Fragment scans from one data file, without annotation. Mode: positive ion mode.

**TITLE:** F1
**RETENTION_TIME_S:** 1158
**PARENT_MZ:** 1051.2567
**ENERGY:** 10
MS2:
{189.087, 125}; {200.103, 286}; {201.087, 201}; {217.082, 404}; {218.113, 1000};
{274.140, 163}; {328.162, 100}; {346.172, 366}; {417.209, 347}; {1051.256, 258}

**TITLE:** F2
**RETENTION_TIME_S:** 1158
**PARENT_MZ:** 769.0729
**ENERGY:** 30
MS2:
{84.044, 96}; {86.095, 516}; {102.054, 213}; {129.101, 182}; {143.117, 1000};
{171.112, 424}; {241.081, 142}; {242.149, 98}; {259.092, 176}; {300.154, 86}

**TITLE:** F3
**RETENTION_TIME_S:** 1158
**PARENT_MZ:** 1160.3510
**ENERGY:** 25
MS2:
{84.081, 177}; {120.081, 135}; {129.103, 1000}; {226.083, 174}; {244.093, 214};
{246.182, 733}; {276.171, 304}; {393.250, 369}; {522.292, 205}; {1160.361, 188}

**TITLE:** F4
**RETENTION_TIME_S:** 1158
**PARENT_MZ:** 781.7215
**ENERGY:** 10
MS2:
{178.229, 10}; {781.721, 1000}

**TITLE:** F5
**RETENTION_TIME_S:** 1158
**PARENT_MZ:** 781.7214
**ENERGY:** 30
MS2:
{86.093, 320}; {102.051, 178}; {143.115, 1000}; {144.118, 64}; {171.110, 498};
{184.070, 90}; {241.079, 55}; {259.089, 91}; {300.153, 88}; {781.721, 89}

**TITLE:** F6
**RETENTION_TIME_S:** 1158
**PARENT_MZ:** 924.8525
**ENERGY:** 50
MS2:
{60.045, 389}; {84.045, 451}; {86.097, 361}; {102.055, 449}; {126.055, 598};
{136.076, 496}; {154.051, 416}; {171.077, 307}; {189.088, 1000}; {217.082, 756}

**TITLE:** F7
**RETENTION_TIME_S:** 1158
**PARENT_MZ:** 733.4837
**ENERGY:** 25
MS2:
{70.065, 32}; {72.081, 12}; {84.044, 7}; {86.096, 14}; {110.071, 14};
{120.081, 8}; {129.102, 15}; {184.073, 37}; {733.483, 1000}

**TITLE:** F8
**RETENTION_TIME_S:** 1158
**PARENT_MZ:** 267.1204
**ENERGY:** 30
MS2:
{85.028, 718}; {165.091, 167}; {175.908, 131}; {183.101, 157}; {210.921, 176};
{220.906, 560}; {225.102, 1000}; {226.954, 318}; {238.917, 173}; {239.118, 399}

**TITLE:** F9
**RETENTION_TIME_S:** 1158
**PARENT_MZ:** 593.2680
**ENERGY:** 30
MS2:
{282.111, 171}; {285.122, 1000}; {286.127, 188}; {299.138, 424}; {300.145, 186};
{450.201, 209}; {558.247, 166}; {567.235, 141}; {584.262, 364}; {585.267, 212}

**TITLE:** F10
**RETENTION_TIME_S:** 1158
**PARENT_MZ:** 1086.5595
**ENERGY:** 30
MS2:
{70.064, 261}; {110.071, 1000}; {235.118, 122}; {263.138, 429}; {273.134, 62};
{301.128, 70}; {322.150, 61}; {364.177, 75}; {382.187, 122}; {400.197, 91}

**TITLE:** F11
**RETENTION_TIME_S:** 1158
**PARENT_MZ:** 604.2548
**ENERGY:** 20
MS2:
{86.097, 1000}; {120.081, 134}; {136.076, 114}; {166.053, 793}; {189.087, 200};
{217.082, 349}; {288.119, 106}; {329.117, 103}; {585.217, 103}; {586.219, 89}

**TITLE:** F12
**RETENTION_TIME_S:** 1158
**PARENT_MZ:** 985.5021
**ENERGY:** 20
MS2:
{110.068, 37}; {263.136, 162}; {400.195, 146}; {615.793, 54}; {919.968, 55};
{920.220, 126}; {920.470, 124}; {920.721, 68}; {920.969, 54}; {985.503, 1000}

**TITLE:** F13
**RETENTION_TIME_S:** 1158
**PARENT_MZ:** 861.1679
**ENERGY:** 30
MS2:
{70.065, 1000}; {84.081, 337}; {86.096, 427}; {120.080, 470}; {129.102, 299};
{136.075, 930}; {177.102, 452}; {226.118, 292}; {244.165, 590}; {380.703, 575}

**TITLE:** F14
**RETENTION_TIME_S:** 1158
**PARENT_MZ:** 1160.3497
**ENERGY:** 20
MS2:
{129.103, 136}; {204.087, 122}; {246.182, 251}; {274.092, 98}; {393.250, 239};
{522.292, 180}; {1156.100, 133}; {1156.595, 149}; {1156.845, 164}; {1160.358, 1000}

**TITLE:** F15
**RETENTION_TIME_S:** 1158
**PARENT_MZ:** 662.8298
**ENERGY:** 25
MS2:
{70.065, 159}; {86.096, 1000}; {143.118, 71}; {155.081, 97}; {156.076, 83};
{367.234, 253}; {368.156, 160}; {395.228, 112}; {465.719, 96}; {563.282, 69}

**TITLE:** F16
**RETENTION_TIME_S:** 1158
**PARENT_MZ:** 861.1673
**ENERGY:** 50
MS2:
{70.064, 1000}; {84.080, 404}; {86.096, 178}; {115.086, 144}; {120.080, 434};
{129.102, 252}; {136.075, 179}; {177.102, 148}; {226.118, 149}; {244.165, 134}

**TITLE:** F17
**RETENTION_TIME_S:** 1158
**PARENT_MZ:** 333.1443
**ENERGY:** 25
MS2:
{174.091, 434}; {188.070, 206}; {190.086, 240}; {191.081, 1000}; {215.118, 432};
{216.102, 572}; {231.113, 271}; {268.874, 334}; {286.884, 418}; {315.134, 397}

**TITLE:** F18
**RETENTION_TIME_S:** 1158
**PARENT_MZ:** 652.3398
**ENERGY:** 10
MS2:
{488.230, 59}; {488.565, 53}; {539.588, 235}; {539.923, 247}; {540.257, 119};
{540.592, 41}; {547.980, 57}; {548.314, 13}; {577.278, 34}; {652.339, 1000}

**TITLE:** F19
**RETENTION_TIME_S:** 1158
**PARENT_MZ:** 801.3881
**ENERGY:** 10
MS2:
{72.081, 105}; {130.050, 149}; {147.077, 1000}; {148.080, 52}; {189.087, 227};
{217.082, 658}; {218.114, 684}; {288.119, 67}; {317.182, 81}; {801.388, 268}

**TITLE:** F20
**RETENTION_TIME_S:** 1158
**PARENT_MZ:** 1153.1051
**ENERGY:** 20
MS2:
{129.097, 101}; {433.200, 343}; {558.237, 94}; {561.296, 742}; {562.299, 152};
{660.365, 92}; {671.321, 119}; {774.407, 124}; {986.537, 89}; {1153.104, 1000}

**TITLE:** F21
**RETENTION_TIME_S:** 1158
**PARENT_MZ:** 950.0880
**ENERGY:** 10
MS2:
{173.128, 40}; {201.123, 124}; {272.161, 172}; {896.258, 66}; {896.456, 56};
{896.662, 35}; {946.880, 31}; {947.483, 49}; {947.688, 60}; {950.089, 1000}

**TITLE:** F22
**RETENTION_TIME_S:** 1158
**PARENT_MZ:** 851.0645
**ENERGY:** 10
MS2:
{86.096, 921}; {104.052, 117}; {215.139, 134}; {344.181, 456}; {457.265, 1000};
{458.268, 232}; {585.265, 747}; {585.766, 430}; {691.834, 360}; {692.335, 285}

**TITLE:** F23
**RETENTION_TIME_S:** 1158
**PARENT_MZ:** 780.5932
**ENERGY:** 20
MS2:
{86.097, 558}; {136.076, 360}; {156.029, 55}; {173.056, 112}; {191.066, 464};
{221.129, 1000}; {222.132, 112}; {229.118, 75}; {249.124, 358}; {304.151, 63}

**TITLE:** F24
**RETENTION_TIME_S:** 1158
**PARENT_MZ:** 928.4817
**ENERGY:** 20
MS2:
{129.103, 341}; {226.083, 289}; {244.093, 350}; {924.880, 294}; {925.080, 796};
{925.280, 1000}; {925.480, 994}; {925.680, 694}; {925.880, 381}; {928.482, 516}

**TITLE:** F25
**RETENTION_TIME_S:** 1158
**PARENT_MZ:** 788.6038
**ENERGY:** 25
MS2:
{70.062, 381}; {110.069, 212}; {263.137, 1000}; {264.140, 145}; {527.739, 271};
{528.241, 192}; {577.274, 590}; {577.776, 397}; {578.277, 150}; {788.604, 565}

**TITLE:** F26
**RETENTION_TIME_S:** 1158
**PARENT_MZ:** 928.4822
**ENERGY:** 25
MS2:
{84.045, 186}; {102.055, 281}; {120.081, 246}; {129.103, 1000}; {226.083, 434};
{244.093, 368}; {246.182, 282}; {297.120, 218}; {925.281, 250}; {925.481, 224}

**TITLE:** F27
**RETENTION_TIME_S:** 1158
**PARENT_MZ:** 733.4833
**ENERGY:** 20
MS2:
{70.065, 14}; {86.096, 8}; {184.073, 23}; {733.483, 1000}

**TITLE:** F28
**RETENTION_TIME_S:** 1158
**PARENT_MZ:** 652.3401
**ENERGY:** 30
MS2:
{56.049, 143}; {70.065, 1000}; {72.080, 80}; {86.096, 195}; {104.052, 217};
{110.071, 310}; {155.081, 109}; {213.087, 115}; {263.139, 598}; {264.142, 79}

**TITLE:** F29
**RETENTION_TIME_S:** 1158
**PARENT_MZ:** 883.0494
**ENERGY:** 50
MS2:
{70.066, 756}; {84.045, 1000}; {84.081, 940}; {86.097, 864}; {102.055, 431};
{110.072, 307}; {120.081, 720}; {129.103, 938}; {166.087, 239}; {181.061, 240}

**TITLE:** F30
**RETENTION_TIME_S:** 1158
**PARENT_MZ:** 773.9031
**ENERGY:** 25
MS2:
{84.045, 269}; {102.055, 279}; {120.081, 333}; {129.103, 1000}; {226.083, 500};
{244.093, 267}; {297.120, 284}; {771.068, 198}; {771.235, 187}; {771.401, 204}

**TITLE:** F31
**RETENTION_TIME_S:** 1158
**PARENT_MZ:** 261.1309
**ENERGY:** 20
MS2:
{120.081, 20}; {261.131, 1000}

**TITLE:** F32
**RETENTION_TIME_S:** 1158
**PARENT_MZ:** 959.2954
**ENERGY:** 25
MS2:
{74.060, 350}; {101.071, 191}; {136.076, 492}; {145.097, 1000}; {171.077, 238};
{173.092, 894}; {189.087, 251}; {232.141, 861}; {292.129, 251}; {300.120, 268}

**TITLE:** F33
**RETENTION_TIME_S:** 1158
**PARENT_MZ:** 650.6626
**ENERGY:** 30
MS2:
{86.097, 938}; {88.040, 141}; {120.081, 192}; {136.076, 1000}; {156.029, 137};
{173.056, 136}; {191.066, 348}; {221.129, 983}; {222.132, 120}; {249.124, 140}

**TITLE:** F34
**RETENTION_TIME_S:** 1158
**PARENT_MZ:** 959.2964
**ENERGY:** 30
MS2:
{74.061, 346}; {84.045, 245}; {101.072, 236}; {120.081, 240}; {129.103, 305};
{136.076, 680}; {145.098, 808}; {171.077, 235}; {173.092, 527}; {232.141, 1000}

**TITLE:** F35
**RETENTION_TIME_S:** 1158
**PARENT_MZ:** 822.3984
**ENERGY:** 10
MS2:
{145.097, 635}; {173.092, 901}; {232.140, 452}; {274.139, 261}; {820.110, 407};
{820.255, 291}; {820.393, 479}; {820.540, 203}; {820.826, 234}; {822.402, 1000}

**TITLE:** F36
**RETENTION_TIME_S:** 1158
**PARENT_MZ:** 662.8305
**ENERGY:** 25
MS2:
{70.065, 171}; {86.096, 1000}; {155.081, 107}; {367.234, 256}; {368.156, 197};
{388.682, 473}; {389.184, 154}; {395.228, 109}; {465.719, 708}; {466.221, 282}

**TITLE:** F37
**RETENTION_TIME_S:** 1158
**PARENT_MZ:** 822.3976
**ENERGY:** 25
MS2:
{74.060, 471}; {84.045, 425}; {86.097, 207}; {101.071, 325}; {120.081, 1000};
{136.076, 881}; {145.097, 974}; {173.092, 703}; {221.129, 375}; {232.141, 814}

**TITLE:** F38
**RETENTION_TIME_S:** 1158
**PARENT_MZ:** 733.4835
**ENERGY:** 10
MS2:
{733.483, 1000}

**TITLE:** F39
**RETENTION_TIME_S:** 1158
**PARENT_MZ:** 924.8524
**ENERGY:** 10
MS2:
{893.355, 6}; {924.852, 1000}

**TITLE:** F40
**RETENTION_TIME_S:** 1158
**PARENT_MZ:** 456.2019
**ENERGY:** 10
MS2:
{235.112, 52}; {280.169, 19}; {414.270, 14}; {415.237, 9}; {415.270, 6};
{456.201, 1000}

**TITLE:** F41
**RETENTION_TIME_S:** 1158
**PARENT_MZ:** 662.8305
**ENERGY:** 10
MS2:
{86.096, 92}; {367.233, 330}; {368.156, 212}; {368.237, 48}; {395.228, 839};
{396.232, 139}; {465.719, 1000}; {466.220, 392}; {466.722, 62}; {662.831, 349}

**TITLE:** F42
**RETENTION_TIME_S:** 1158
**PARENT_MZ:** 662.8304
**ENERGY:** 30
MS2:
{70.064, 329}; {86.096, 1000}; {143.117, 86}; {155.081, 168}; {156.076, 164};
{367.233, 113}; {368.156, 224}; {388.682, 358}; {389.183, 103}; {465.719, 131}

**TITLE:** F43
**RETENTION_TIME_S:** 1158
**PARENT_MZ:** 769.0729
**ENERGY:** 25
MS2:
{86.095, 301}; {102.054, 150}; {129.101, 93}; {143.117, 1000}; {144.120, 68};
{171.112, 578}; {241.081, 99}; {259.091, 171}; {300.154, 139}; {370.124, 69}

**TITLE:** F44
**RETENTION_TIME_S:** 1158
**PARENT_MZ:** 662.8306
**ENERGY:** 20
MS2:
{86.096, 522}; {143.117, 39}; {367.233, 310}; {368.156, 111}; {368.237, 48};
{388.682, 117}; {395.228, 166}; {465.719, 1000}; {466.220, 407}; {466.722, 67}

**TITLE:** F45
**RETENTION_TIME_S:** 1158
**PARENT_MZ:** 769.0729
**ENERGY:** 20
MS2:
{86.095, 192}; {143.117, 1000}; {171.112, 918}; {259.091, 167}; {300.155, 287};
{429.197, 149}; {558.240, 107}; {580.325, 113}; {753.917, 130}; {754.419, 99}

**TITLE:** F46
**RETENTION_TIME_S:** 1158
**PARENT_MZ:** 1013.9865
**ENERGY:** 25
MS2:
{70.063, 155}; {86.095, 563}; {110.070, 260}; {263.138, 1000}; {367.233, 305};
{395.228, 265}; {400.197, 136}; {480.208, 199}; {816.875, 201}; {817.376, 175}

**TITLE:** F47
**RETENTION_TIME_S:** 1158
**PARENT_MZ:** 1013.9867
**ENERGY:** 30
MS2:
{70.064, 485}; {86.095, 1000}; {110.070, 506}; {171.076, 232}; {263.138, 921};
{310.139, 150}; {367.233, 233}; {395.228, 166}; {434.203, 151}; {480.208, 152}

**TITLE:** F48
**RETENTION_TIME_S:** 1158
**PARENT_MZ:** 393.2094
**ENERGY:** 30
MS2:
{64.977, 15}; {80.947, 18}; {90.976, 7}; {149.023, 6}; {393.209, 1000}

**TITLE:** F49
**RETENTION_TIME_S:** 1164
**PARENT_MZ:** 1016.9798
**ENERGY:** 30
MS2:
{70.063, 336}; {86.094, 357}; {110.069, 1000}; {235.117, 154}; {263.137, 703};
{273.133, 127}; {367.233, 127}; {382.186, 187}; {400.196, 151}; {735.852, 102}

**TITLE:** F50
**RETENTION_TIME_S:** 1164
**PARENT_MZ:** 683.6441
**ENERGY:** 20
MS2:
{70.063, 39}; {86.095, 46}; {263.138, 321}; {264.141, 43}; {448.694, 38};
{552.237, 31}; {604.268, 60}; {604.770, 35}; {677.975, 30}; {683.644, 1000}

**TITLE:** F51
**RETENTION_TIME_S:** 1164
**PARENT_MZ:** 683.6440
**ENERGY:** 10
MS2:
{683.315, 51}; {683.644, 903}; {683.820, 8}; {683.827, 9}; {683.978, 1000}

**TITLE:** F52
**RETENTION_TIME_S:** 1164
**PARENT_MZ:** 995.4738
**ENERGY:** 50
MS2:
{70.065, 919}; {84.081, 749}; {86.096, 166}; {120.080, 261}; {129.102, 1000};
{153.102, 167}; {213.086, 302}; {226.118, 367}; {244.165, 197}; {270.108, 316}

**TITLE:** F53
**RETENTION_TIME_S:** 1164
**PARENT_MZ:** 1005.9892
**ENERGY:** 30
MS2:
{70.065, 764}; {86.096, 1000}; {110.071, 511}; {127.087, 71}; {143.118, 70};
{155.082, 226}; {263.139, 606}; {310.140, 85}; {367.234, 117}; {395.229, 82}

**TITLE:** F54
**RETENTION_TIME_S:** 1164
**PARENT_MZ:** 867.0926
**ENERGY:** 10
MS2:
{166.084, 191}; {277.116, 296}; {295.127, 863}; {424.170, 740}; {769.385, 200};
{812.066, 589}; {812.400, 783}; {812.734, 462}; {813.068, 219}; {867.092, 1000}

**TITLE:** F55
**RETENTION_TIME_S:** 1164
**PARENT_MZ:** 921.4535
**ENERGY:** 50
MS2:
{70.065, 1000}; {84.045, 419}; {86.096, 486}; {101.071, 226}; {110.071, 311};
{120.081, 772}; {136.076, 321}; {173.129, 855}; {233.129, 434}; {261.124, 172}

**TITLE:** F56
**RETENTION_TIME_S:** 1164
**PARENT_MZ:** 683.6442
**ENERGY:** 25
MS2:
{70.064, 295}; {86.095, 202}; {110.070, 165}; {263.138, 1000}; {264.141, 140};
{448.694, 236}; {449.196, 101}; {604.269, 149}; {604.770, 83}; {683.644, 359}

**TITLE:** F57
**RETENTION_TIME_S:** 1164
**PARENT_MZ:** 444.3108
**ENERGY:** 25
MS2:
{89.059, 6}; {226.105, 9}; {259.079, 6}; {444.311, 1000}

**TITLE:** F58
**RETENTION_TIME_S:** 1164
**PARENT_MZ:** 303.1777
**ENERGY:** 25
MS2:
{85.028, 6}; {256.097, 9}; {257.100, 11}; {303.178, 1000}

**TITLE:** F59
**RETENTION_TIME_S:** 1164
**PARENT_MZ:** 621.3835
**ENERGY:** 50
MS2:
{70.064, 99}; {84.080, 61}; {110.071, 56}; {267.167, 49}; {365.288, 376};
{377.204, 267}; {395.215, 50}; {493.336, 1000}; {494.339, 130}; {621.383, 630}

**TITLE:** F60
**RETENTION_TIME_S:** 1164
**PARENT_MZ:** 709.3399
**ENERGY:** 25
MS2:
{86.095, 765}; {110.070, 583}; {227.113, 584}; {367.233, 266}; {395.228, 150};
{417.210, 158}; {439.193, 263}; {512.228, 493}; {512.730, 193}; {709.339, 1000}

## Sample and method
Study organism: Homo sapiens
Study: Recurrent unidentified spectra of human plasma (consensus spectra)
